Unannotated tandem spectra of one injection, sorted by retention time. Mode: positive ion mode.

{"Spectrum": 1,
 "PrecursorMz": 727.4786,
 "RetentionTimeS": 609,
 "peak_mz": [727.4757,705.4893,704.9664,704.4658],
 "h": [100,4,3,4]}

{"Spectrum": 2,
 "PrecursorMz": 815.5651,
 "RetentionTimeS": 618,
 "peak_mz": [815.5657,737.5068,621.4233,447.2986,337.1044,233.1723,184.0735,157.1057,117.0921],
 "h": [100,3,3,3,2,3,2,3,2]}

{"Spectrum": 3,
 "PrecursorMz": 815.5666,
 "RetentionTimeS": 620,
 "peak_mz": [815.5645,737.5040,679.4692,621.4286,563.3828,505.3365,447.2932,389.2609,184.0768,175.1309,157.1030,117.0949],
 "h": [100,2,2,2,2,3,2,2,2,2,2,2]}

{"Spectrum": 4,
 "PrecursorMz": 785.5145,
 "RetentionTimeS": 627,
 "peak_mz": [785.5200,765.5082,762.5084,649.4279,591.3864,475.2919,284.8162,185.0809,184.0727,140.0686],
 "h": [100,3,7,3,4,5,4,4,7,3]}

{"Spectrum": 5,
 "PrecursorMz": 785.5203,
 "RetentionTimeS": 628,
 "peak_mz": [785.5164,763.5229,762.5140,533.3353,417.2454,399.2375,284.8170,190.9050,184.0707,87.0423],
 "h": [100,2,4,3,4,2,4,3,6,2]}

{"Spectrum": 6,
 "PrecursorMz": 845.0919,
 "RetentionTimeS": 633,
 "peak_mz": [845.0884,843.5773,679.4708,675.5540,563.3875,505.3462,389.2613,387.2373,342.7746,233.1695,186.1248,175.1346,157.1059,117.0927],
 "h": [100,9,3,4,2,2,2,2,2,2,2,2,2,2]}

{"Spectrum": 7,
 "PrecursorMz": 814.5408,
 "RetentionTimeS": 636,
 "peak_mz": [814.5399,792.0344,791.5380,707.4625,649.4067,533.3411,475.2948,417.2470,87.0447],
 "h": [100,3,5,3,3,4,3,3,5]}

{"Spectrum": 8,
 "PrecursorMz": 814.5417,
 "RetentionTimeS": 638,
 "peak_mz": [814.5403,792.0359,707.4565,649.4114,591.3749,533.3303,475.2901,417.2517,190.9030,87.0453],
 "h": [100,2,2,2,5,5,3,2,2,4]}

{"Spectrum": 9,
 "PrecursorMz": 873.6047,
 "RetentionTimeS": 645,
 "peak_mz": [873.6082,737.5134,702.5854,679.4666,621.4260,563.3936,505.3390,447.2939,186.1229,117.0917],
 "h": [100,2,2,3,2,2,2,2,2,2]}

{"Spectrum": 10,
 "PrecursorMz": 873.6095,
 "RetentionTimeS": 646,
 "peak_mz": [873.6068,795.5486,737.5159,679.4553,621.4207,505.3446,447.2876,389.2550,302.2034,233.1770,190.9010,186.1283],
 "h": [100,2,6,3,4,2,4,2,2,3,2,2]}

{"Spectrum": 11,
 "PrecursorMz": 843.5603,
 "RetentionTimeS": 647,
 "peak_mz": [843.5593,841.5679,823.5475,820.5629,707.4643,675.5659,649.4136,591.3823,533.3346,475.2898,417.2516,190.9022],
 "h": [100,2,2,2,2,2,4,2,3,2,3,2]}

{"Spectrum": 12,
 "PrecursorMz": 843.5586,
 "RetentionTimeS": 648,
 "peak_mz": [843.5575,841.5790,823.5509,765.4981,707.4627,676.5760,649.4180,591.3711,475.2940,417.2494,359.2056,200.1182,175.1360],
 "h": [100,4,3,3,3,2,4,4,2,6,2,2,2]}

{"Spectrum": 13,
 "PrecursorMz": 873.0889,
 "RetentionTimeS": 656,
 "peak_mz": [873.0827,871.1138,870.6102,850.6060,823.5421,707.4626,649.4114,591.3689,533.3245,475.2868,417.2491,200.1182,157.1224,87.0440],
 "h": [100,2,3,2,2,3,4,4,3,3,3,2,3,3]}

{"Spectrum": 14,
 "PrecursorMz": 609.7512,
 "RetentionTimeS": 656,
 "peak_mz": [609.7497,467.3254,280.2637],
 "h": [100,5,5]}

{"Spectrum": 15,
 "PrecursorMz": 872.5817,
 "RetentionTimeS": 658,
 "peak_mz": [872.5821,870.5972,870.1075,823.5529,708.4604,707.4588,649.4180,649.3746,591.3662,533.3307,475.2904,417.2491,190.9023,87.0451],
 "h": [100,2,2,2,3,2,4,2,2,4,6,5,3,5]}

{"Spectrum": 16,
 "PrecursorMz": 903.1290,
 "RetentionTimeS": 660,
 "peak_mz": [903.1284,901.5843,737.5099,679.4652,563.3812,505.3393,389.2529,186.1220],
 "h": [100,3,4,2,4,5,2,4]}

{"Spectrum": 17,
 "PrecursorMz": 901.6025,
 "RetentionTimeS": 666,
 "peak_mz": [901.6001,899.6293,899.1275,823.5363,765.5060,707.4567,649.4142,591.3719,533.3409,475.2972,417.2530,87.0440],
 "h": [100,3,2,2,2,4,3,5,3,4,6,2]}

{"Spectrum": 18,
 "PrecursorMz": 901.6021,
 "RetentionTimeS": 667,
 "peak_mz": [901.6010,899.6237,899.1292,881.5634,765.4952,708.4577,707.4603,649.4200,591.3815,533.3349,475.2971,417.2489,319.2114,87.0452],
 "h": [100,2,2,2,2,2,3,3,4,3,2,2,2,2]}

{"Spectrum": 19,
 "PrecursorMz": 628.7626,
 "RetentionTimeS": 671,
 "peak_mz": [628.7637,563.3821,496.3385,447.2973,438.2934,389.2549,380.2455],
 "h": [100,2,2,3,2,2,4]}

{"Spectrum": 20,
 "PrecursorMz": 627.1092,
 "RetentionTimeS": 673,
 "peak_mz": [625.3915,624.3858,624.0366,623.0282,621.4288,563.3740,542.0031,505.3335,496.3311,479.9941,467.3198,447.2939,389.2575,244.1665],
 "h": [29,16,100,14,13,12,14,20,12,10,12,21,12,10]}

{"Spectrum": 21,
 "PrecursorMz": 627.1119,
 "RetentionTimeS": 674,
 "peak_mz": [625.3870,625.3058,625.0252,624.3840,624.0366,623.3766,563.3791,542.0217,505.3404,496.3289,447.2986,371.2384,175.1313,117.0905],
 "h": [13,15,10,17,100,11,9,10,12,12,12,13,9,11]}

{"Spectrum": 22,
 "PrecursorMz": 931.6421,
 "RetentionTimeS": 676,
 "peak_mz": [931.6382,928.6453,881.5912,845.0645,823.5473,765.5057,737.5131,707.4728,533.3417,475.2999,417.2437,186.1248,175.1299,87.0463],
 "h": [100,3,3,3,3,3,3,4,3,3,3,4,3,4]}

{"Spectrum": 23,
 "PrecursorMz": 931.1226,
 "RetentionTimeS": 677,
 "peak_mz": [931.1257,929.1490,928.6452,928.1497,765.4960,707.4584,591.3718,534.3326,533.3344,475.2856,417.2519,359.2037,233.1725,157.1205],
 "h": [100,3,3,3,3,5,5,2,3,3,2,2,2,4]}

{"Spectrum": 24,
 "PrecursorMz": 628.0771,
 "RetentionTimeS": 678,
 "peak_mz": [628.0781,625.2935,625.0365,613.0776,467.3112,447.3011,190.9077],
 "h": [100,7,7,7,7,6,8]}

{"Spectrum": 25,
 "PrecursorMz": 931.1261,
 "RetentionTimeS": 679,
 "peak_mz": [931.1275,929.1366,928.6511,823.5492,765.5041,707.4635,650.4264,649.4216,591.3749,533.3295,475.2912,229.1424,157.1269,87.0450],
 "h": [100,3,2,2,3,2,2,2,5,3,3,2,2,3]}

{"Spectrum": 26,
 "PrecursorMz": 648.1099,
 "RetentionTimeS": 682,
 "peak_mz": [648.1131,505.3468,447.2897,176.0658],
 "h": [100,7,7,7]}

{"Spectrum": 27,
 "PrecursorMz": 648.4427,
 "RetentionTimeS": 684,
 "peak_mz": [648.4440,621.4244],
 "h": [100,3]}

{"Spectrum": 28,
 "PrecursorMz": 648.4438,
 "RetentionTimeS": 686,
 "peak_mz": [648.4457,621.4190,563.3533,525.8570,525.3463,496.3381,447.2940,438.2866,429.2912,390.2558,389.2455,117.0925,99.0821],
 "h": [100,2,2,2,2,2,5,4,2,2,2,2,2]}

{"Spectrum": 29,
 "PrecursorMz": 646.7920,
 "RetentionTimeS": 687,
 "peak_mz": [633.0959,632.4203,632.0843,621.4200,563.3768,554.3785,505.3378,481.8148,467.3132,447.3004,438.2939,389.2476,117.0934,99.0800],
 "h": [45,52,65,44,58,50,73,49,51,100,79,49,58,49]}

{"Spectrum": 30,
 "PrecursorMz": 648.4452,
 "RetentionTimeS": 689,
 "peak_mz": [648.4440,632.7562,632.4227,632.0901,621.4218,563.3721,505.3426,475.2922,452.2961,447.2987,409.2693,389.2516,331.2077,157.1037],
 "h": [100,3,2,2,3,2,2,2,1,3,3,2,1,1]}

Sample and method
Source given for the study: food fermentation metagenome
MS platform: maXis
Preparation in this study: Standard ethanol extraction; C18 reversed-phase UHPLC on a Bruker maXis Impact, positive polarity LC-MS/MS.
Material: sarro di bufala cheese
Method: C18 RP-UHPLC, positive, maXis Impact
Food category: Cheese_buffalo_curd
Extract: ethanol
Dataset: GFOP - Food - Plate7 cheese
Accession: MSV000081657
